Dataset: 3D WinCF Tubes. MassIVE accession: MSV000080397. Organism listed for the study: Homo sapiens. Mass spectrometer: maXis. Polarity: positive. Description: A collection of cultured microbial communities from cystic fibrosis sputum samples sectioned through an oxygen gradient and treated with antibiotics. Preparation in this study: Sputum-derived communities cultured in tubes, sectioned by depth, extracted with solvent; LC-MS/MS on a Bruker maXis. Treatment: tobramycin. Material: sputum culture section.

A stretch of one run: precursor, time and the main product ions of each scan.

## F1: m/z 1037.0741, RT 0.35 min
over 20%: [116.068; 175.118; 922.007; 923.013]
5 to 20%: [104.070; 114.890; 117.071; 190.010; 307.045; 322.056; 614.690; 687.746; 826.434]
up to 5%: [194.032; 213.070; 222.027]

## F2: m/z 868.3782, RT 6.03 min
over 20%: [453.167; 454.169]
5 to 20%: [455.169]
up to 5%: [102.092; 230.220; 249.121; 324.401; 364.772; 389.715; 437.195; 439.189; 453.251; 454.224; 455.021; 456.164; 477.930; 707.029]

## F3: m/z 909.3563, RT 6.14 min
over 20%: [437.195; 438.196; 495.147; 499.166]
5 to 20%: [437.247; 471.157; 489.131; 491.129; 492.127; 496.154; 497.149; 703.239; 887.417]
up to 5%: [267.314; 415.224; 437.037; 439.204; 440.288; 472.169; 490.845; 495.316; 701.164]

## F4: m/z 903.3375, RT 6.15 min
over 20%: [437.193; 489.136; 490.141; 491.130; 492.137]
5 to 20%: [84.043; 217.136; 415.207; 437.225; 453.159; 455.098; 489.049; 489.203; 493.129; 507.152; 508.143; 511.129; 560.151; 586.972; 704.130; 786.882; 868.357]

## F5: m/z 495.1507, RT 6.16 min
over 20%: [437.190; 438.196]
5 to 20%: [84.076; 104.108; 112.119; 114.019; 119.082; 135.005; 135.084; 181.991; 199.004; 225.129; 236.970; 237.099; 251.060; 284.190; 307.313; 336.136; 391.129; 437.253; 439.192; 443.803]

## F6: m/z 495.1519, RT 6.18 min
over 20%: [437.192]
5 to 20%: [110.093; 129.100; 135.086; 158.966; 202.104; 228.131; 232.921; 241.046; 277.073; 293.008; 326.183; 337.083; 365.167; 372.847; 407.358; 411.130; 425.740; 438.193; 438.239; 439.205; 453.158]

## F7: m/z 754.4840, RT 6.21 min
over 20%: [437.194; 438.196]
5 to 20%: [86.096; 106.028; 121.058; 128.104; 184.074; 303.839; 317.999; 338.160; 379.703; 389.319; 390.843; 437.112; 439.195; 440.203; 470.006; 571.524; 573.483; 601.593; 603.129; 707.352]

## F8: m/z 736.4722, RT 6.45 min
over 20%: [184.073; 437.196; 438.198]
5 to 20%: [104.100; 171.133; 175.028; 184.109; 185.075; 201.115; 261.120; 265.286; 322.273; 363.403; 376.082; 437.277; 438.251; 484.795; 493.036; 505.075; 506.041; 598.632; 734.465]

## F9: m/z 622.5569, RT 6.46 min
over 20%: [322.271; 323.274]
5 to 20%: [119.086; 151.108; 161.131; 175.030; 184.070; 191.089; 216.776; 244.897; 296.800; 318.265; 323.227; 325.024; 340.320; 389.154; 435.231; 440.885; 451.209; 457.012; 468.847; 542.869]

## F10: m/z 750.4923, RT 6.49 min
over 20%: [184.076; 451.209; 451.282; 452.213; 453.310]
5 to 20%: [199.181; 211.095; 278.910; 282.280; 302.928; 356.363; 362.139; 411.986; 432.937; 453.205; 501.347; 508.096; 522.243; 546.251; 563.964; 620.184; 648.911]

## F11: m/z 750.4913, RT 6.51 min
over 20%: [451.210; 452.209]
5 to 20%: [120.080; 298.110; 324.835; 349.194; 368.892; 382.283; 417.861; 429.791; 451.062; 452.346; 494.755; 504.343; 512.821; 545.104; 567.454; 605.544; 613.022; 628.121; 742.542; 747.257]

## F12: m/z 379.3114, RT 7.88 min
over 20%: [379.311]
5 to 20%: [123.100; 133.109; 168.058; 181.881; 182.081; 182.115; 184.072; 195.103; 238.156; 272.054]
up to 5%: [108.894; 117.066; 168.974; 175.199; 203.057; 211.222; 224.149; 278.180; 309.219; 343.220; 377.282]

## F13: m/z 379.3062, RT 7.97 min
over 20%: [379.309]
5 to 20%: [105.066; 115.053; 122.103; 131.086; 132.086; 135.088; 147.114; 169.067; 173.128; 175.141; 184.073; 189.132; 196.110; 219.174; 259.196; 269.218; 281.155; 301.794; 323.156; 343.220; 365.300]

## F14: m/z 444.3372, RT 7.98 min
over 20%: [96.088; 130.057; 141.103; 159.019; 166.064; 184.073; 198.043; 205.153; 214.138; 261.126; 328.870; 444.336]
5 to 20%: [164.135; 282.283; 290.109; 291.013; 301.179; 315.963; 356.208; 364.320; 384.883; 398.345]

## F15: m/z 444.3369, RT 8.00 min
over 20%: [120.079; 135.005; 136.934; 151.024; 162.971; 166.059; 169.015; 181.951; 253.856; 261.132; 271.149; 281.225; 324.282; 343.378; 352.160; 355.226; 364.950; 381.327; 400.291; 428.394; 442.342; 444.340]

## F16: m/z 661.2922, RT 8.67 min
over 20%: [659.287]
5 to 20%: [184.074; 264.266; 661.289]
up to 5%: [95.082; 155.179; 163.144; 236.237; 265.274; 276.204; 307.906; 370.352; 391.247; 482.962; 483.303; 493.972; 495.303; 527.190; 551.317; 597.076; 608.374; 644.512]

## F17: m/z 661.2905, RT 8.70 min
over 20%: [659.292; 661.297]
5 to 20%: [119.045; 121.025; 167.108; 169.005; 184.070; 184.095; 251.294; 257.117; 264.274; 295.220; 314.270; 330.271; 333.232; 362.237; 382.303; 463.294; 463.345; 521.505; 551.339; 616.595]

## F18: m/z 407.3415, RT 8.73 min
over 20%: [407.340]
5 to 20%: [86.090; 109.100; 134.085; 151.986; 152.892; 162.084; 172.081; 182.082; 183.089; 184.073; 186.053; 188.900; 194.113; 196.099; 203.179; 209.104; 240.130; 248.009; 259.071; 264.264; 392.326]

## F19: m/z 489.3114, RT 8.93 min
over 20%: [489.311]
5 to 20%: [87.998; 107.081; 121.099; 176.062; 198.152; 201.054; 202.050; 208.173; 237.283; 251.058; 255.103; 269.881; 334.282; 343.286; 363.217; 372.355; 400.307; 402.386; 411.300; 435.683; 443.263]

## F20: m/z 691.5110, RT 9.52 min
over 20%: [689.493; 691.514]
5 to 20%: [95.084; 109.102; 151.145; 172.068; 184.025; 213.122; 273.223; 281.233; 291.228; 339.309; 340.294; 349.194; 353.223; 359.179; 364.336; 433.342; 483.352; 551.499; 630.592; 688.501]

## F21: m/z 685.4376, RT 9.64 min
over 20%: [339.289; 685.443]
5 to 20%: [95.088; 97.101; 111.077; 139.078; 149.133; 153.128; 173.129; 227.132; 249.216; 255.125; 349.313; 351.256; 492.352; 493.386; 497.261; 503.495; 553.333; 631.488; 665.478; 683.511]

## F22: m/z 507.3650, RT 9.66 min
over 20%: [132.101; 313.270; 507.364]
5 to 20%: [105.064; 136.037; 149.086; 169.026; 175.154; 195.093; 199.124; 211.095; 279.222; 281.139; 298.275; 403.176; 411.340; 427.342; 463.354; 481.251; 504.518; 505.089; 505.379]

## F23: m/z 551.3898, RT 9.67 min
over 20%: [264.268; 265.270; 278.281; 411.387; 516.512; 534.522; 535.544; 549.377; 551.390]
5 to 20%: [86.095; 123.114; 133.086; 144.073; 146.087; 155.098; 172.152; 188.100; 230.144; 250.250; 252.264; 282.278; 509.283]

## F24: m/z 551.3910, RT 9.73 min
over 20%: [264.268; 265.268; 551.391]
5 to 20%: [82.063; 92.985; 94.065; 208.886; 211.094; 230.113; 236.237; 252.266; 257.193; 263.909; 266.270; 270.274; 282.279; 282.317; 299.059; 401.291; 412.382; 479.161; 549.377]

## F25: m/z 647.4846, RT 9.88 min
over 20%: [121.099; 252.265; 264.267; 282.278; 645.475; 647.482]
5 to 20%: [107.083; 122.103; 129.064; 133.087; 184.078; 213.136; 266.271; 268.296; 350.361; 602.431; 630.633; 644.048; 644.465; 644.582; 645.538; 645.594]

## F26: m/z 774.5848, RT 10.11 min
over 20%: [184.072]
5 to 20%: [123.078; 124.996; 138.046; 146.983; 185.076; 186.074; 248.078; 267.259; 276.201; 279.266; 349.265; 380.284; 483.365; 493.412; 587.103; 591.538; 629.558; 633.503; 633.585; 756.545; 768.578]

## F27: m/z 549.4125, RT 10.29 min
over 20%: [283.103; 549.412]
5 to 20%: [109.098; 111.119; 123.114; 133.063; 177.104; 210.117; 264.268; 268.323; 282.297; 283.277; 310.987; 313.288; 333.124; 334.275; 348.359; 359.010; 381.037; 405.359; 434.333; 447.333]

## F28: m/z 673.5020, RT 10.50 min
over 20%: [671.493; 673.506]
5 to 20%: [107.083; 115.073; 117.090; 163.109; 239.237; 253.101; 259.206; 263.126; 313.222; 335.220; 341.300; 350.299; 355.265; 487.338; 535.439; 563.390; 569.398; 583.559; 653.471; 670.621]

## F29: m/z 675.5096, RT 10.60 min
over 20%: [673.501; 675.508]
5 to 20%: [87.042; 119.081; 120.086; 167.080; 215.117; 301.303; 333.206; 335.216; 336.216; 365.163; 391.245; 392.242; 395.267; 450.351; 455.453; 536.334; 539.441; 570.588; 660.858; 672.490]

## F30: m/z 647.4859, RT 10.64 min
over 20%: [335.217; 645.471; 647.487]
5 to 20%: [161.129; 239.235; 264.265; 313.271; 314.277; 333.202; 389.229; 391.243; 507.371; 508.371]
up to 5%: [83.088; 103.075; 173.137; 293.233; 333.237; 334.206; 612.245; 643.419; 645.560]
